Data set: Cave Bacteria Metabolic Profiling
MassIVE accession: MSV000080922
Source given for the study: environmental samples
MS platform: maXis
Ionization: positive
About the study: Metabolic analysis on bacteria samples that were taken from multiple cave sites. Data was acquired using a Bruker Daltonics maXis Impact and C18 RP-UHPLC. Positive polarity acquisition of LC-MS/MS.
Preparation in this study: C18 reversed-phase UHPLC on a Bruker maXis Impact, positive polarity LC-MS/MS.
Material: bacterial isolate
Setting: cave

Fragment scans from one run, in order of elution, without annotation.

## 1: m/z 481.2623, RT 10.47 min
128.039 <10>
145.016 <10>
148.988 <18>
158.076 <10>
166.131 <12>
172.095 <13>
173.131 <11>
177.048 <17>
194.075 <9>
198.167 <16>
228.942 <9>
230.005 <9>
237.189 <9>
239.054 <9>
249.110 <10>
249.157 <9>
254.101 <9>
255.100 <10>
266.100 <9>
272.122 <9>
285.813 <10>
287.055 <9>
300.994 <9>
314.919 <10>
315.188 <15>
316.202 <10>
329.028 <12>
343.225 <13>
379.207 <8>
416.397 <10>
419.311 <9>
432.309 <9>
479.242 <17>
479.310 <10>
479.437 <10>
481.263 <100>

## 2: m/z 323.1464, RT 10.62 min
87.046 <14>
90.978 <7>
127.025 <8>
153.000 <15>
167.010 <12>
167.966 <7>
172.095 <21>
177.069 <8>
186.008 <13>
197.159 <8>
197.971 <10>
198.067 <8>
200.974 <7>
201.019 <9>
202.869 <9>
213.972 <8>
215.036 <14>
216.017 <11>
227.984 <19>
235.094 <8>
238.883 <7>
240.082 <11>
245.996 <22>
248.013 <26>
251.127 <20>
260.012 <75>
261.003 <10>
262.017 <7>
278.023 <72>
278.080 <8>
290.021 <61>
291.025 <9>
307.967 <7>
308.033 <100>
309.034 <13>
323.144 <44>

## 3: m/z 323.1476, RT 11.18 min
82.065 <14>
115.963 <10>
121.100 <10>
126.971 <12>
136.007 <10>
138.022 <10>
153.987 <11>
172.095 <38>
173.056 <10>
183.011 <10>
185.017 <10>
186.007 <16>
192.869 <13>
200.995 <10>
202.006 <11>
212.032 <10>
215.037 <22>
215.892 <15>
215.982 <18>
216.021 <17>
219.127 <11>
220.864 <16>
227.981 <28>
229.999 <12>
245.995 <29>
247.131 <10>
248.010 <15>
251.128 <25>
251.920 <11>
254.096 <10>
260.012 <64>
278.020 <68>
290.022 <97>
308.033 <100>
321.175 <21>
323.147 <47>

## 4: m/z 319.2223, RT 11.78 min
51.905 <15>
87.044 <19>
87.060 <17>
99.962 <13>
112.072 <16>
116.982 <15>
122.069 <13>
164.078 <14>
167.109 <18>
168.977 <15>
170.113 <13>
171.999 <14>
172.096 <55>
184.978 <14>
186.013 <20>
186.117 <13>
188.992 <15>
191.037 <13>
199.988 <19>
204.983 <14>
211.049 <14>
215.988 <18>
230.003 <23>
246.011 <32>
248.014 <14>
254.102 <20>
260.009 <89>
260.989 <15>
273.143 <14>
275.079 <17>
275.148 <17>
277.855 <17>
278.020 <100>
290.023 <48>
308.033 <100>
319.219 <21>

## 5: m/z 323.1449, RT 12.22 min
87.042 <17>
120.987 <12>
158.080 <9>
164.000 <10>
170.029 <9>
171.794 <9>
172.028 <10>
172.096 <32>
184.978 <21>
186.011 <16>
202.863 <10>
210.881 <14>
215.032 <17>
219.179 <9>
227.984 <27>
228.894 <11>
230.002 <17>
230.985 <10>
231.904 <10>
233.043 <16>
233.900 <19>
234.027 <10>
238.875 <17>
245.996 <26>
248.009 <22>
248.063 <9>
251.122 <25>
254.097 <14>
260.011 <58>
261.002 <16>
278.023 <62>
290.020 <61>
308.031 <100>
309.033 <19>
321.201 <14>
323.143 <81>

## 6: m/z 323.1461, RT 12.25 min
87.041 <10>
101.064 <9>
115.964 <13>
116.966 <9>
145.071 <9>
152.994 <15>
167.012 <13>
172.098 <47>
184.980 <17>
186.005 <11>
192.875 <9>
200.972 <12>
202.869 <10>
210.157 <10>
215.039 <9>
227.986 <14>
229.944 <11>
230.001 <15>
233.895 <11>
233.940 <18>
234.004 <9>
238.878 <15>
245.999 <13>
250.014 <10>
251.126 <19>
255.059 <10>
260.012 <54>
261.149 <11>
276.010 <9>
278.023 <58>
278.063 <10>
279.022 <14>
289.332 <10>
290.022 <58>
308.032 <100>
323.146 <88>

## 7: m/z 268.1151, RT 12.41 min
87.043 <25>
94.068 <5>
101.059 <100>
103.060 <6>
111.089 <6>
112.074 <11>
118.976 <7>
125.987 <4>
134.097 <4>
165.169 <5>
172.095 <18>
174.990 <3>
181.961 <4>
182.100 <4>
186.113 <39>
191.027 <7>
197.094 <5>
198.996 <5>
203.066 <4>
203.823 <5>
208.111 <4>
209.156 <5>
220.172 <7>
221.165 <6>
222.128 <4>
223.230 <4>
224.128 <3>
225.147 <4>
226.117 <5>
226.177 <5>
238.121 <4>
240.128 <3>
241.130 <4>
257.751 <4>
266.155 <6>

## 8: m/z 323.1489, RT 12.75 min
45.059 <10>
87.044 <12>
108.019 <11>
115.963 <17>
126.037 <12>
135.082 <9>
153.984 <14>
169.979 <10>
172.098 <40>
173.106 <10>
184.979 <17>
186.010 <23>
201.023 <16>
215.035 <22>
215.890 <15>
220.876 <10>
227.987 <20>
230.003 <14>
231.026 <13>
233.900 <24>
238.883 <17>
240.065 <10>
243.886 <10>
245.998 <37>
248.018 <24>
254.105 <14>
255.062 <20>
260.014 <92>
261.019 <13>
261.900 <17>
278.023 <100>
290.022 <53>
308.033 <79>
310.046 <10>
321.203 <19>
323.150 <52>

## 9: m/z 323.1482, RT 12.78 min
55.008 <10>
87.046 <13>
90.977 <12>
101.057 <9>
172.098 <28>
172.135 <13>
173.098 <11>
186.114 <10>
187.000 <10>
189.053 <12>
192.876 <10>
193.993 <9>
197.975 <12>
215.034 <16>
215.991 <10>
220.023 <10>
220.870 <11>
227.987 <13>
230.005 <19>
233.907 <12>
239.087 <10>
240.122 <10>
245.999 <51>
247.003 <11>
248.011 <33>
251.126 <60>
254.108 <10>
255.056 <14>
259.003 <10>
260.014 <74>
260.995 <28>
278.023 <79>
290.023 <72>
291.025 <11>
308.034 <100>
323.149 <68>

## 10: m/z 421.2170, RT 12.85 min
105.057 <15>
107.086 <11>
120.986 <11>
132.986 <12>
144.100 <12>
148.980 <100>
149.021 <11>
149.984 <13>
155.026 <10>
158.979 <11>
162.930 <10>
166.987 <12>
167.067 <11>
172.097 <28>
184.888 <11>
184.976 <16>
186.108 <10>
194.920 <10>
196.987 <13>
200.034 <12>
202.105 <11>
207.016 <10>
217.042 <11>
217.077 <11>
219.108 <13>
252.976 <12>
284.956 <10>
287.160 <16>
296.311 <15>
329.254 <20>
373.257 <10>
373.352 <11>
377.207 <10>
419.195 <11>
419.273 <18>
421.216 <23>

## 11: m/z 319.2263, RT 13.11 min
87.046 <12>
93.072 <17>
105.020 <10>
122.948 <14>
127.016 <13>
133.939 <12>
149.983 <12>
158.091 <12>
159.204 <9>
166.002 <10>
171.002 <12>
172.096 <38>
177.976 <10>
184.985 <13>
186.111 <17>
187.074 <15>
197.032 <10>
201.022 <12>
202.013 <12>
210.808 <11>
215.990 <18>
217.038 <11>
227.989 <21>
233.040 <10>
245.999 <17>
248.008 <16>
252.114 <11>
253.040 <11>
259.970 <14>
260.013 <72>
266.121 <12>
278.026 <78>
287.215 <11>
290.023 <58>
308.033 <100>
308.091 <10>

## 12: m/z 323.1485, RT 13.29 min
87.045 <28>
115.961 <21>
123.038 <12>
123.082 <12>
126.971 <14>
172.098 <62>
173.101 <22>
184.976 <18>
186.009 <16>
186.113 <21>
195.110 <14>
196.042 <16>
197.975 <17>
201.019 <23>
215.033 <20>
215.890 <24>
220.873 <24>
226.050 <13>
227.987 <39>
230.004 <20>
230.935 <13>
230.987 <13>
233.044 <13>
238.884 <12>
243.886 <24>
245.999 <42>
251.125 <23>
252.135 <23>
260.013 <85>
261.008 <17>
278.024 <92>
290.024 <91>
308.033 <99>
308.077 <12>
321.201 <16>
323.147 <100>

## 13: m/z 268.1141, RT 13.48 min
86.993 <13>
87.043 <23>
89.048 <11>
101.059 <100>
102.062 <20>
103.064 <11>
112.074 <7>
112.088 <10>
114.973 <10>
119.995 <9>
126.090 <10>
132.984 <9>
140.982 <9>
172.097 <22>
172.138 <10>
176.986 <8>
177.160 <10>
181.901 <8>
182.100 <12>
183.080 <7>
184.131 <13>
186.110 <46>
186.221 <9>
186.854 <8>
187.020 <10>
188.122 <7>
196.112 <9>
198.992 <8>
200.071 <11>
200.133 <9>
210.113 <11>
211.137 <10>
223.137 <7>
224.139 <6>
260.730 <7>
266.183 <6>

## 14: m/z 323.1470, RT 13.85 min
58.917 <9>
87.044 <12>
107.037 <10>
120.986 <15>
126.977 <13>
144.069 <15>
153.981 <13>
158.104 <10>
165.128 <9>
172.100 <33>
173.100 <16>
183.006 <9>
184.983 <13>
189.052 <10>
210.883 <14>
215.036 <17>
215.888 <19>
215.988 <12>
220.867 <10>
227.987 <21>
233.897 <23>
243.882 <10>
245.995 <36>
246.903 <9>
246.941 <10>
248.012 <24>
251.127 <18>
254.108 <18>
260.012 <75>
261.007 <10>
261.894 <12>
278.023 <73>
290.023 <46>
291.025 <13>
308.033 <100>
323.146 <93>
